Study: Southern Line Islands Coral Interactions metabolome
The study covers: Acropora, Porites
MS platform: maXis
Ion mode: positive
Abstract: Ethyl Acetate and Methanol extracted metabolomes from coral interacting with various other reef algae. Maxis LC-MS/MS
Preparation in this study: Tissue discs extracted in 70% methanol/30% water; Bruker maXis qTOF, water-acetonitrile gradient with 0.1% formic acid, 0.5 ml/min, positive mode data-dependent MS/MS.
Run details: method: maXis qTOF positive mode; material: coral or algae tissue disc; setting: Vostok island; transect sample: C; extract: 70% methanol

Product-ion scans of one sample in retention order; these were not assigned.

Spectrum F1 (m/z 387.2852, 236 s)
mass/charge Int.
205.1292 100.0
178.1186 44.3
206.1360 17.4
118.0758 15.6
325.1440 12.6
385.0472 12.1
178.1481 11.8
233.9324 11.8
223.1434 11.6
195.0938 10.8
196.1015 10.6
286.9385 10.3
288.9277 10.3
167.0856 10.1
286.0424 9.8
266.8841 9.3
192.9480 9.1
203.0576 9.1
158.1048 8.8
385.3051 8.8
249.9135 8.6
194.1942 8.3
171.0633 7.8
233.0414 7.8
109.0215 7.6
230.9889 7.6
369.7825 7.3
193.0752 7.1

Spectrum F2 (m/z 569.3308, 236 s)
mass/charge Int.
434.8245 100.0
365.1089 87.0
557.1711 82.6
566.3084 76.1
439.0180 73.9
417.9380 71.7
380.8563 69.6
536.7236 69.6
553.2692 69.6
386.0673 67.4
339.1631 65.2
382.9255 65.2
392.4523 65.2
490.7433 58.7
567.2493 58.7
392.1330 52.2
460.1213 52.2
482.7777 50.0
551.4729 50.0
305.8438 37.0
549.1477 26.1

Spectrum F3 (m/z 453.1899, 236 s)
mass/charge Int.
321.1223 100.0
451.2506 50.5
277.1330 40.6
322.1247 38.9
263.1159 34.0
338.1541 28.2
408.1563 24.0
419.1164 18.5
248.1113 17.7
391.1719 15.2
265.1348 14.9
366.8718 14.6
275.1194 14.1
251.1184 13.5
338.6685 13.3
362.1598 13.0
334.1164 12.7
115.0503 12.4
210.1725 12.2
260.1052 12.2
425.1833 12.2
320.1425 11.9
334.1549 11.9
354.9052 11.9
358.1523 11.9
379.1785 11.9
318.1159 11.6
260.1574 11.3

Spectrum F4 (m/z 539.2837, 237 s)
mass/charge Int.
356.3878 100.0
189.0586 83.1
428.9716 79.2
406.9919 74.0
120.0870 72.8
166.0863 70.2
348.9759 64.9
346.8233 62.3
370.4526 62.3
222.0981 61.1
407.1726 58.5
359.0681 55.8
395.4665 54.6
436.7937 54.6
298.9460 49.4
312.9647 49.4
408.0205 49.4
454.2061 49.4
270.9705 48.1
393.1347 48.1
480.0353 46.8
481.2440 45.5
456.8100 44.2
373.8391 42.9
389.0216 42.9
414.8554 41.5
303.1418 40.3
524.1182 37.7

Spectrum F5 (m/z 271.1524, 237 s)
mass/charge Int.
163.9871 100.0
233.0778 100.0
155.9673 94.0
175.0378 94.0
201.1167 92.0
249.1150 88.0
214.9166 86.0
229.0389 86.0
133.9628 82.0
185.1031 80.0
226.9293 80.0
240.9370 78.0
161.8911 74.0
210.9147 74.0
110.9795 72.0
205.1304 72.0
208.9105 70.0
174.9851 68.0
236.0193 66.0
245.9304 66.0
271.1514 64.0
212.1797 62.0
156.1115 60.0
201.0150 54.0
224.0124 54.0
132.8960 48.0
233.0292 48.0
160.9126 36.0

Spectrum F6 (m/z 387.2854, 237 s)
mass/charge Int.
205.1294 100.0
178.1202 32.4
206.1346 16.2
189.9821 11.7
149.0196 11.3
203.9038 10.5
153.0260 9.9
276.8605 9.9
151.0626 9.6
113.1180 9.2
147.9694 9.2
275.9141 9.2
204.1569 8.8
328.7936 8.6
213.0389 8.4
159.0197 8.2
178.1616 8.2
292.8862 8.2
314.8268 8.2
342.2457 8.2
117.9613 8.0
318.8798 7.8
103.0418 7.6
227.0104 7.4
243.8997 7.2
324.8931 7.2
336.8763 7.2
215.0365 6.8

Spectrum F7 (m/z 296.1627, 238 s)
mass/charge Int.
185.1140 100.0
236.9224 46.4
170.9281 45.5
126.9661 44.6
239.9897 44.6
134.9391 41.8
199.1458 41.8
227.0545 40.9
230.9346 40.0
215.9451 38.2
218.8886 37.3
148.0905 36.4
205.9324 36.4
61.0214 35.4
114.0939 35.4
215.8954 35.4
115.0910 33.6
139.1141 33.6
174.9326 33.6
196.0989 33.6
270.9183 33.6
250.1057 31.8
277.8980 30.9
287.1377 30.0
241.1226 29.1
261.1248 29.1
165.0927 28.2
169.9693 28.2

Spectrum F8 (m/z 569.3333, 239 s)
mass/charge Int.
552.7585 100.0
447.7473 91.0
226.9471 76.8
417.9132 76.8
225.0530 75.0
514.9448 75.0
184.9595 71.4
110.8788 67.9
333.9560 67.9
504.7612 67.9
567.2509 66.1
567.2897 66.1
306.8538 64.3
482.7686 64.3
49.9753 62.5
387.0883 62.5
393.2449 60.7
492.9720 60.7
532.3149 60.7
562.5912 58.9
344.9420 57.1
561.9871 57.1
300.9139 53.5
567.3362 53.5
567.5685 51.8
412.4424 50.0
431.2208 50.0
364.0862 46.4

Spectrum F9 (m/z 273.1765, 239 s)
mass/charge Int.
185.1200 100.0
152.9396 30.7
223.1447 30.7
250.9149 30.2
224.1284 27.1
198.9277 25.5
191.9098 24.5
203.0943 23.4
210.8451 22.9
200.1044 22.4
256.1662 21.9
121.0573 21.4
184.1146 21.4
187.1231 21.4
103.0497 20.3
137.0580 19.8
192.8760 19.8
198.1230 19.8
99.0999 18.8
100.9732 18.8
241.9698 18.8
215.1441 18.2
224.1552 18.2
159.1101 17.7
113.9683 17.2
158.0771 17.2
178.0444 17.2
186.1280 16.7

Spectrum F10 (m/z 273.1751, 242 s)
mass/charge Int.
198.1273 100.0
185.1191 92.9
226.1556 84.9
164.9265 46.8
260.9221 42.1
149.1337 40.5
198.9333 38.1
161.9190 35.7
108.0801 34.9
211.1331 34.9
167.0728 34.1
104.9231 33.3
187.1560 31.7
196.1071 31.7
214.1121 31.7
219.0358 31.7
183.1048 31.0
110.9775 29.4
183.9136 28.6
196.1294 28.6
199.1345 28.6
207.1050 28.6
212.1451 28.6
51.9402 27.8
197.1146 27.8
216.9408 27.8
226.1175 27.8
242.1527 27.8

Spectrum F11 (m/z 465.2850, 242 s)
mass/charge Int.
337.2599 100.0
258.0590 64.9
159.1150 61.0
281.2190 58.5
319.2450 58.5
211.1605 57.2
428.8604 57.2
248.9988 55.8
348.9946 55.8
155.0837 54.5
183.1182 51.9
225.1638 51.9
412.2813 51.9
442.7794 51.9
170.0652 49.4
185.1519 49.4
217.9796 49.4
420.1872 49.4
463.2305 49.4
253.1681 48.1
328.8368 48.1
338.2621 48.1
364.8238 46.8
257.0783 45.5
389.8151 45.5
158.0798 44.2
213.1608 44.2
421.1547 42.8

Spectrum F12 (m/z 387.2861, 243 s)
mass/charge Int.
205.1306 100.0
178.1201 31.7
179.1219 18.2
206.1324 13.3
207.1318 6.7
240.9985 4.7
210.9346 4.2
280.9149 4.1
332.0890 4.0
344.1033 4.0
119.0857 3.9
222.9529 3.7
252.8701 3.7
366.8549 3.6
232.1153 3.6
223.1461 3.5
95.8869 3.4
370.8813 3.4
240.8379 3.2
197.1283 3.1
180.1272 3.0
205.2442 3.0
234.1362 3.0
255.1286 3.0
288.8733 3.0
336.0688 3.0
223.0420 3.0
269.8770 3.0

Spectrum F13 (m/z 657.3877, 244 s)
mass/charge Int.
269.1307 100.0
345.2161 86.8
193.1196 60.2
205.1306 57.8
228.1336 53.0
372.0289 53.0
522.2473 49.4
215.1415 48.2
246.1428 48.2
414.2032 48.2
568.7839 48.2
287.1578 47.0
397.3292 47.0
398.1667 45.8
104.1316 44.6
133.0820 44.6
465.8173 44.6
565.8210 43.4
257.1295 42.2
275.1707 42.2
316.1418 42.2
650.1216 42.2
341.1860 41.0
641.3360 41.0
269.1031 38.6
298.1243 38.6
432.2429 38.6
297.1422 37.3

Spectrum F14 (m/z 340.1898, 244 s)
mass/charge Int.
314.9256 100.0
261.0540 92.2
139.0530 90.6
222.8998 75.0
197.0755 71.9
242.0754 70.3
292.9304 67.2
338.1890 67.2
296.9189 65.6
325.9055 64.1
288.8365 61.0
331.2052 57.8
180.1061 54.7
325.0724 54.7
334.8482 54.7
160.0302 53.1
201.0010 53.1
258.1710 53.1
103.0418 51.6
135.0038 48.5
283.1817 48.5
329.8771 48.5
227.0823 46.9
269.0737 46.9
199.0306 40.6
269.8742 39.1
167.0780 34.4

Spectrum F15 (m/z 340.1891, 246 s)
mass/charge Int.
252.9275 100.0
155.0837 83.9
294.7864 83.9
296.9157 82.2
256.8997 80.3
239.0778 78.6
315.8976 78.6
338.6685 78.6
288.8636 76.8
314.2019 69.7
321.0977 69.7
320.2174 67.9
279.0437 66.1
157.0829 64.3
231.1039 64.3
276.0859 62.5
118.1429 60.7
95.0683 59.0
132.8846 57.2
234.9595 57.2
275.1706 57.2
300.7727 51.8
256.8391 50.0
293.1756 48.2
268.8648 44.7
329.9204 32.2

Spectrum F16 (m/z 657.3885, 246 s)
mass/charge Int.
654.2996 100.0
654.3353 61.8
487.8201 55.0
560.0502 52.8
520.7018 51.7
131.0668 49.4
308.1420 46.0
347.2232 46.0
393.1230 46.0
352.8423 44.9
246.1428 42.7
641.3716 42.7
642.3195 41.6
529.6829 40.4
298.1379 39.3
508.6910 38.2
537.4203 37.1
584.7532 37.1
203.0832 35.9
228.1302 35.9
569.7477 34.8
414.2760 32.6
392.2986 31.5
655.3284 30.3
544.2754 29.2
559.9277 28.1
478.4059 24.7
642.3700 24.7

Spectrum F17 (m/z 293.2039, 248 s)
mass/charge Int.
212.0923 100.0
230.1050 81.9
175.1079 55.5
194.0819 55.5
257.1154 31.9
156.1461 29.7
239.1012 28.6
193.1197 28.0
211.1211 28.0
213.1170 26.9
275.1282 26.9
264.8976 25.3
178.0497 24.7
190.0970 24.7
214.9222 24.7
114.0894 24.2
186.1334 24.2
244.0858 24.2
161.1395 23.6
262.9382 23.6
263.0931 23.6
171.0683 23.1
219.0326 23.1
173.0604 21.4
248.1122 21.4
291.1986 21.4
196.0985 20.9
198.9686 20.9

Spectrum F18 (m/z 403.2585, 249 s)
mass/charge Int.
221.1042 100.0
222.1100 21.5
186.1416 20.6
341.2407 17.0
234.8983 16.7
223.1313 15.8
235.1027 15.8
252.9178 15.8
378.8428 15.2
361.8756 14.0
224.0033 13.4
294.2464 13.4
211.9883 12.8
240.9677 11.3
343.8045 11.0
385.1407 11.0
141.0904 10.7
241.0728 10.2
127.0310 9.9
133.9835 9.6
223.1046 9.6
324.8604 9.3
337.1060 9.0
205.1246 8.7
364.8653 8.4
215.8951 8.1
287.2014 8.1
343.9373 8.1

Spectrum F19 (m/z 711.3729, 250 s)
mass/charge Int.
338.1493 100.0
529.2063 62.5
339.1489 35.9
292.1502 25.8
501.2099 25.4
512.1702 23.8
484.1788 23.4
530.1894 22.2
293.1512 20.2
439.1717 19.0
511.1878 18.5
691.3893 18.1
103.0416 17.3
644.9340 17.3
394.1766 16.9
438.1683 16.5
321.1196 15.7
340.1750 15.7
483.2232 15.7
485.1945 15.7
588.1792 15.3
223.7946 14.9
652.1365 14.9
265.1275 14.5
321.0258 14.5
322.1287 14.5
526.6767 14.5
441.1761 14.1

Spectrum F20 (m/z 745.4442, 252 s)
mass/charge Int.
136.0578 100.0
451.3001 79.6
546.6963 75.9
593.9616 72.2
494.7010 66.7
636.6812 63.0
586.7078 59.3
575.9108 53.7
743.4434 51.9
647.1345 50.0
438.6754 44.5
529.0912 42.6
602.7054 42.6
725.1066 37.0
473.1476 24.1
468.9101 11.1

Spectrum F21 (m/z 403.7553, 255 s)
mass/charge Int.
144.0737 100.0
133.0874 77.4
155.1034 61.3
316.9985 59.1
397.3526 59.1
107.9642 58.1
188.0992 54.8
290.9034 54.8
391.1914 51.6
289.1374 50.5
344.8682 50.5
388.1033 50.5
283.0174 49.5
281.1320 47.3
320.8907 45.2
299.9067 44.1
124.0763 43.0
292.9641 43.0
358.8568 41.9
356.8801 40.9
391.3370 40.9
401.2741 40.9
383.3111 39.8
178.1162 38.7
347.3454 37.6
383.1279 37.6
401.2183 36.5
383.8568 35.5

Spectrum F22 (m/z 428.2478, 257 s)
mass/charge Int.
133.0845 100.0
144.0850 80.3
239.9062 72.8
335.8684 72.8
154.0764 71.2
177.1137 69.7
362.8615 69.7
286.8845 68.2
364.4321 68.2
391.6994 68.2
392.1998 68.2
330.8427 66.7
124.0772 65.2
95.0527 63.7
331.1723 63.7
425.2217 63.7
290.8932 62.2
393.0280 62.2
221.1380 60.6
392.1565 60.6
175.1009 59.1
327.9962 59.1
243.8932 57.6
332.8514 57.6
364.8692 57.6
391.9791 57.6
139.0670 56.1
223.1017 56.1

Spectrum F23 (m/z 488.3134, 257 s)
mass/charge Int.
454.2597 100.0
133.0865 88.9
389.8737 88.9
297.9075 79.4
449.2355 79.4
413.2619 76.2
380.9611 74.6
319.0074 73.0
329.0423 73.0
350.8783 73.0
428.8385 73.0
131.0645 71.4
392.8226 69.9
337.0696 68.2
314.8476 66.7
440.1822 65.1
471.2927 63.5
399.8481 60.3
215.0800 58.7
339.8965 58.7
373.6927 55.6
394.8175 54.0
410.8354 52.4
419.3306 52.4
470.2908 50.8
227.0551 49.2
309.1629 47.6
481.2613 47.6

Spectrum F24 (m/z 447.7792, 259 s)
mass/charge Int.
188.1052 100.0
232.1277 76.5
111.0697 72.1
133.0891 69.1
338.8296 64.7
300.8451 61.8
199.0614 60.3
340.1498 58.8
205.1390 57.3
375.8660 57.3
374.8711 54.4
319.2457 52.9
398.7585 52.9
239.1515 50.0
259.1023 50.0
414.8553 50.0
267.1540 47.1
291.1208 47.1
330.3796 47.1
264.1533 45.6
428.8520 44.1
337.1939 42.7
347.1564 42.7
159.0999 41.2
364.0865 41.2
374.8287 41.2
341.2336 38.2
430.0770 36.8

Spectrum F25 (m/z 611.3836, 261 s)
mass/charge Int.
321.1312 100.0
609.3429 85.1
494.8829 79.1
311.8387 68.6
474.7902 68.6
522.8245 64.2
251.1072 62.7
435.8166 62.7
556.1704 62.7
455.2668 61.2
455.9593 61.2
493.2549 61.2
498.7381 53.7
360.1624 52.3
564.1266 49.3
338.1519 47.8
442.4817 46.3
516.9883 46.3
451.0299 44.8
485.3478 44.8
514.7642 44.8
530.8052 43.3
491.8458 41.8
496.8951 41.8
433.2235 40.3
205.0818 38.8
418.7803 38.8
413.2553 37.3

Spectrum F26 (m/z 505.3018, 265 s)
mass/charge Int.
146.0940 100.0
111.0738 93.3
396.1830 93.3
134.0964 86.7
305.1479 85.0
223.1403 83.3
150.0660 81.7
387.8563 78.3
388.1817 78.3
236.2271 76.7
133.0819 75.0
368.8528 73.3
438.2007 73.3
166.0837 71.7
374.0621 71.7
376.3367 70.0
385.4337 68.3
361.1150 66.7
392.2036 66.7
456.9927 66.7
448.9063 63.3
457.8824 63.3
191.9456 61.7
425.8687 61.7
456.0911 61.7
499.2361 61.7
318.8367 58.3
276.1154 56.7

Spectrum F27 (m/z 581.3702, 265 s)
mass/charge Int.
447.8700 100.0
284.2041 71.0
430.8783 69.3
441.1601 69.3
471.2887 69.3
579.2745 67.7
176.0346 66.1
221.1411 66.1
366.8452 62.9
204.1482 61.3
389.2455 61.3
474.8341 59.7
579.3107 59.7
357.8285 58.1
330.8792 56.4
480.7901 56.4
497.3483 53.2
400.8120 50.0
452.7524 50.0
510.2499 50.0
376.8894 45.1
305.1308 41.9
333.0550 41.9
420.2280 40.3
309.2016 38.7
345.0607 37.1
579.3464 35.5
508.7628 33.9

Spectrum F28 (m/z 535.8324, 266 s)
mass/charge Int.
238.0602 100.0
183.0024 90.5
358.6912 88.9
414.3448 84.1
420.2606 82.5
426.4772 82.5
176.1429 74.6
265.1475 74.6
432.8595 74.6
280.8820 71.4
144.0755 63.5
337.0808 63.5
494.8303 63.5
532.2466 63.5
232.1278 61.9
436.8712 61.9
359.0494 58.7
406.4782 58.7
450.2910 58.7
462.8236 58.7
510.8300 57.1
298.1585 55.6
443.1648 55.6
463.1577 55.6
126.0996 54.0
534.2735 54.0
309.1878 52.4
175.0984 50.8

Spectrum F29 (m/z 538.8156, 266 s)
mass/charge Int.
498.4802 100.0
448.8309 51.4
188.0993 49.5
507.9999 47.6
165.0671 45.7
144.0732 44.8
177.1083 44.8
210.1206 44.8
446.4054 42.9
477.1833 42.9
120.0805 40.0
472.8325 40.0
480.9691 39.0
476.4619 38.1
217.0696 37.2
442.3942 37.2
488.4842 37.2
530.5169 37.2
133.0820 35.2
271.1803 35.2
371.8446 34.3
240.0975 33.3
422.9456 33.3
510.0835 33.3
177.0527 32.4
235.0877 32.4
520.9562 32.4
251.9598 30.5

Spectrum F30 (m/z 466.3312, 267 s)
mass/charge Int.
412.2841 100.0
337.2535 96.2
338.2572 91.9
319.2428 74.6
227.1425 70.3
213.1625 66.5
227.1795 58.4
158.0769 53.0
225.1700 44.3
413.2839 43.8
209.1343 43.2
229.1595 43.2
201.1661 40.0
320.2387 40.0
243.1744 37.8
295.2141 37.8
157.1012 36.2
210.1090 34.6
185.1339 31.9
318.2092 31.9
324.8678 30.3
283.1213 29.2
159.1154 28.6
50.9140 27.0
150.0905 27.0
286.8509 26.0
180.9966 25.4
183.1155 25.4

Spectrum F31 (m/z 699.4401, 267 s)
mass/charge Int.
524.8339 100.0
420.6850 96.3
203.0661 75.9
369.1131 74.1
536.2904 70.4
680.3245 68.5
628.3479 63.0
620.9410 61.1
475.0813 59.2
545.3439 57.4
612.0704 57.4
548.8260 55.5
333.1857 53.7
396.9760 51.8
571.0263 51.8
453.8414 50.0
655.5984 48.1
589.2330 46.3
697.3820 46.3
494.5248 37.0
253.8589 33.3
582.7575 33.3
463.3247 25.9
611.0319 22.2
435.3767 11.1

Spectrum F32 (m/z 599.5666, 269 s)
mass/charge Int.
504.2640 100.0
140.1394 91.7
564.8270 80.6
441.3734 79.2
369.2049 72.2
496.9667 69.5
482.3319 68.1
386.0439 66.7
277.1684 63.9
466.7885 61.1
407.8960 59.7
126.9683 57.0
596.9933 57.0
396.8531 55.6
549.8990 55.6
240.1067 54.2
400.8678 54.2
460.4289 51.4
419.9628 50.0
515.8310 45.8
519.3493 45.8
529.1196 45.8
530.0265 45.8
480.8512 44.4
510.3173 44.4
534.2919 44.4
467.7867 40.3
597.3317 40.3

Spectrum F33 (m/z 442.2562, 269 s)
mass/charge Int.
263.1645 100.0
120.0783 98.1
350.0514 96.0
271.1607 94.0
364.8428 90.0
220.9310 88.0
332.8407 88.0
380.3711 88.0
357.4145 86.0
366.8795 82.0
300.7796 80.0
357.9076 80.0
343.1077 78.0
366.9443 78.0
300.9247 76.0
356.8653 76.0
399.1800 76.0
235.0572 74.0
321.8864 74.0
381.4160 74.0
160.0276 72.0
382.0810 70.0
440.1657 70.0
440.2318 70.0
364.1778 68.0
227.1272 60.0
335.4165 60.0
377.8482 60.0

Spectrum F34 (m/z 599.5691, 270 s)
mass/charge Int.
487.4147 100.0
480.0523 88.6
338.2214 77.0
175.1324 72.2
489.4430 68.9
417.3722 67.2
442.9548 67.2
504.2762 67.2
410.4843 65.6
481.6584 62.3
190.0477 60.7
419.7992 59.0
227.8655 57.4
374.2737 57.4
487.7580 57.4
140.1439 55.8
441.9836 55.8
597.3318 55.8
430.3079 54.1
293.1787 52.5
569.3243 52.5
520.7012 50.8
221.1408 49.2
414.9969 49.2
488.3033 49.2
488.7652 49.2
388.8446 47.6
371.2227 45.9

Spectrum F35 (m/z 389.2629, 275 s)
mass/charge Int.
149.0232 100.0
205.1334 83.0
387.2336 78.4
208.9193 64.8
115.0184 63.6
371.0622 59.1
241.9639 57.9
293.1825 55.7
283.0177 54.6
289.8285 54.6
219.1036 53.4
277.1431 52.3
110.0861 51.1
331.2197 51.1
343.2811 51.1
149.0463 50.0
331.8647 50.0
211.1085 48.9
336.9075 47.7
345.8636 47.7
290.1031 46.6
348.2886 46.6
289.2122 45.4
282.8938 44.3
337.3477 44.3
359.2419 44.3
130.0617 43.2
176.0848 43.2

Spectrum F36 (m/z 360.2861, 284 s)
mass/charge Int.
144.0999 100.0
111.0774 53.8
212.9225 49.2
273.0647 43.9
137.1327 41.7
284.8788 41.7
245.8710 40.9
247.9476 39.4
121.1040 37.1
163.1466 35.6
313.1916 34.8
164.1539 33.3
332.0421 31.8
332.8616 31.8
162.1039 31.1
185.9054 31.1
144.1328 29.5
236.9527 29.5
176.9149 28.8
165.0209 28.0
238.9545 28.0
107.0808 27.3
227.9948 27.3
284.2006 27.3
177.9834 26.5
246.1707 26.5
285.1913 25.8
182.1519 24.2

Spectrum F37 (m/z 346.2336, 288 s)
mass/charge Int.
230.1370 100.0
286.2054 35.1
174.0776 23.4
231.1391 21.8
158.1174 14.7
102.0553 12.3
172.1323 11.1
287.1968 11.1
313.3801 9.1
344.1552 9.1
212.9340 8.8
216.1057 8.8
226.1233 8.8
233.1141 8.8
246.1050 8.2
213.1752 7.7
236.8761 7.5
304.1578 7.5
116.0740 7.4
188.1265 7.4
196.0428 7.4
217.1456 7.4
268.1340 7.2
280.8751 7.2
326.8940 7.2
235.1266 7.0
277.0025 7.0
159.1224 6.7

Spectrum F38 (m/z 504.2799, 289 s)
mass/charge Int.
312.3380 100.0
470.1698 94.7
502.2379 92.9
182.1175 91.1
450.0794 89.3
241.1068 80.4
448.0507 76.8
250.1752 75.0
237.1151 73.2
429.8003 73.2
460.2235 73.2
305.1444 71.5
311.1537 71.5
370.8676 71.5
380.8328 71.5
409.1225 71.5
481.1694 71.5
132.0301 67.9
267.1051 67.9
286.1365 67.9
363.1716 67.9
325.1869 66.1
314.8758 64.3
491.6958 64.3
211.1458 62.5
222.1424 62.5
259.9710 60.7
308.0334 58.9

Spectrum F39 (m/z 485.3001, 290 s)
mass/charge Int.
412.2849 100.0
337.2497 97.3
413.2791 74.3
470.2908 74.3
319.2457 58.7
407.8553 54.2
259.1149 48.6
396.2614 47.7
144.0730 45.9
355.0549 45.9
353.0214 44.0
203.1454 42.2
257.2249 42.2
431.2811 42.2
143.0857 41.3
322.0932 41.3
191.1110 39.5
425.4005 39.5
158.0846 38.5
245.1941 38.5
263.1836 38.5
278.1730 38.5
291.1307 38.5
300.2204 38.5
230.9312 37.6
172.0930 36.7
245.0664 36.7
272.9265 36.7

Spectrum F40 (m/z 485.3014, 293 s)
mass/charge Int.
412.2823 100.0
319.2531 24.4
337.2476 22.4
423.7853 22.1
426.9009 21.1
399.2955 20.1
430.2930 19.4
134.0896 18.1
365.0445 18.1
193.1611 17.7
431.2920 17.7
448.3060 17.7
394.1104 16.7
477.1662 16.7
165.0799 16.4
125.0202 16.1
452.8289 16.1
479.0681 15.1
306.8404 14.7
407.9042 14.7
446.8683 14.7
340.8626 14.4
355.2656 14.4
101.0574 14.1
123.0783 13.7
179.1192 13.7
360.4464 13.7
379.0139 13.7

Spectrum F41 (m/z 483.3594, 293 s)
mass/charge Int.
412.2830 100.0
199.1767 46.8
319.2517 45.6
337.2528 41.1
413.2872 35.4
242.1993 34.2
413.4623 32.3
315.1518 30.4
427.8514 30.4
424.2444 29.1
183.1264 26.6
189.1354 26.6
370.2537 26.6
157.1029 26.0
374.8868 26.0
403.8704 24.7
481.2574 24.7
131.1558 24.0
158.0774 24.0
224.9131 24.0
404.8709 24.0
185.1006 23.4
188.1048 23.4
416.0728 23.4
451.2293 23.4
267.2128 22.8
302.8857 22.8
346.1931 22.8

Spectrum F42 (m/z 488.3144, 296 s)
mass/charge Int.
470.2826 100.0
413.2640 57.0
428.8416 37.3
291.1178 34.1
486.2870 32.9
435.2485 31.7
414.2646 31.3
279.2103 30.5
109.0736 22.9
325.8914 20.9
413.6892 20.9
213.1582 20.5
298.7881 20.5
431.8957 20.5
313.1130 18.9
364.8052 18.9
147.0775 18.5
214.0075 18.5
321.2372 18.1
421.2368 18.1
478.1278 18.1
218.1326 17.7
284.8860 17.7
343.8864 17.7
368.8762 17.7
270.1197 17.3
360.8548 16.9
133.0822 16.5

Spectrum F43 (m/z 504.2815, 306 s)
mass/charge Int.
466.2338 100.0
423.1870 92.0
318.9079 90.5
133.0819 85.7
423.7440 79.3
456.4782 73.0
302.0857 71.4
485.2736 69.8
356.8802 68.3
186.0901 66.7
342.8569 66.7
404.7865 66.7
158.0997 63.5
289.1679 63.5
234.1486 60.3
265.1765 58.7
460.2735 58.7
259.0926 57.1
305.2245 57.1
432.0192 57.1
458.0615 57.1
462.7978 57.1
173.0631 55.5
264.0919 53.9
412.1841 53.9
462.2456 53.9
486.2518 53.9
487.2821 53.9

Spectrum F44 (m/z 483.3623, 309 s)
mass/charge Int.
412.2816 100.0
319.2345 39.0
158.0795 28.8
337.2528 22.9
209.1281 20.9
437.2259 20.5
403.3215 19.5
204.0341 18.5
364.0745 18.5
145.0981 18.2
242.1956 17.8
160.8012 16.4
186.1142 16.4
311.8701 16.1
413.3047 16.1
293.2330 15.8
171.1151 15.4
212.1243 15.1
216.1727 15.1
117.0850 14.7
131.0848 14.7
169.0981 14.7
338.2594 14.7
203.1395 14.4
295.2028 14.4
356.2670 14.4
468.2422 14.4
481.1558 14.4

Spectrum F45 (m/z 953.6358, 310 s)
mass/charge Int.
488.2998 100.0
489.3003 43.9
488.3908 20.5
265.1469 16.2
776.0449 15.5
167.1059 15.2
484.3350 14.9
193.0887 14.2
828.6093 13.9
489.1609 12.5
937.5453 11.2
83.9084 10.9
879.2507 10.6
449.2855 10.2
466.3104 9.9
492.3884 9.9
490.2954 9.6
491.8056 9.6
431.3113 9.2
648.6492 9.2
448.2988 8.9
488.7928 8.6
840.2343 8.6
888.0544 8.6
396.9832 7.9
450.0874 7.9
823.6951 7.9
510.2488 7.6

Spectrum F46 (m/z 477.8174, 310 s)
mass/charge Int.
412.2788 100.0
416.0880 39.2
158.0895 35.9
420.0639 35.9
284.1264 34.6
379.2105 34.6
275.1502 34.0
476.2437 33.3
407.1639 32.7
197.0751 32.0
393.2248 30.7
316.0314 30.1
455.9376 30.1
473.4766 30.1
337.2549 29.4
338.2614 29.4
381.8429 28.8
424.7723 28.8
247.0580 28.1
412.1632 27.4
237.0995 26.8
412.8989 26.8
424.2700 26.8
313.0979 26.1
340.2631 26.1
458.2695 26.1
194.9879 25.5
395.2007 25.5

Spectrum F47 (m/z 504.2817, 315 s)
mass/charge Int.
486.2516 100.0
301.1191 80.9
373.8042 76.5
396.8924 75.0
279.1033 73.6
125.0312 72.1
389.2059 72.1
353.0701 69.1
466.2379 69.1
351.1020 67.7
234.9227 66.2
187.0088 63.3
289.1848 63.3
277.1417 57.4
181.0768 55.9
204.0826 55.9
273.1436 55.9
368.6770 52.9
391.1638 52.9
254.1061 51.5
323.1336 51.5
449.2691 51.5
280.1784 48.5
157.0503 45.6
191.1001 45.6
250.0455 42.7
323.9893 41.2
438.1758 41.2

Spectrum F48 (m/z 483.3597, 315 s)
mass/charge Int.
412.2829 100.0
337.2564 55.9
227.1407 42.7
358.2413 29.4
319.2344 26.0
428.8559 24.0
284.1267 23.5
250.1368 22.1
363.9952 22.1
123.1157 21.1
175.1114 21.1
331.3388 21.1
157.0952 20.6
187.1477 20.6
209.0773 20.6
277.0887 20.6
293.2299 20.6
297.0698 20.6
444.8588 20.6
228.1451 20.1
148.1145 19.1
197.1325 19.1
225.1666 19.1
299.9033 19.1
404.2419 19.1
442.1176 19.1
209.1406 18.6
250.1777 18.6

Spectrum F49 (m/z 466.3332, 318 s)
mass/charge Int.
412.2827 100.0
337.2518 82.9
416.3200 50.4
255.1750 47.0
357.9789 47.0
148.9126 43.6
121.0968 42.7
253.1996 42.7
313.2322 41.9
149.0923 41.0
158.0804 41.0
330.8174 41.0
167.1113 40.2
185.1680 40.2
249.1526 40.2
381.1903 40.2
410.9363 40.2
212.1293 38.5
236.1507 38.5
292.8927 38.5
295.2157 38.5
320.2534 38.5
213.1636 37.6
269.1845 37.6
340.8843 37.6
120.0848 36.7
241.1931 36.7
373.8159 36.7

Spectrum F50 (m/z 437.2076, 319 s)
mass/charge Int.
303.1180 100.0
201.0798 77.5
280.2583 73.2
366.7610 71.8
327.0631 69.0
363.9724 69.0
284.9593 67.6
147.0868 66.2
378.3433 66.2
183.0669 63.4
259.0733 62.0
327.8735 62.0
342.0648 62.0
237.1028 60.6
246.1425 60.6
307.1189 60.6
223.0867 59.2
227.1240 57.8
188.0800 56.4
261.0536 56.4
262.2448 56.4
336.9818 56.4
149.0218 54.9
216.0910 54.9
251.1830 54.9
208.1430 53.5
241.1068 52.1
155.0662 50.7

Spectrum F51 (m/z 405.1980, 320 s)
mass/charge Int.
350.0346 100.0
242.1030 33.9
368.0531 23.4
285.1475 21.5
356.1660 20.8
263.2561 20.1
306.1413 19.3
365.1352 19.3
279.9552 18.2
162.1317 16.8
304.1647 16.8
258.9227 16.4
403.2356 16.4
115.0396 15.7
342.2495 15.3
359.2565 15.3
226.0395 15.0
237.0875 15.0
376.2131 15.0
403.3539 14.6
133.0979 14.2
176.9096 14.2
201.0798 13.9
280.2583 13.9
331.8535 13.9
223.1313 13.5
283.1245 13.5
403.3136 13.5
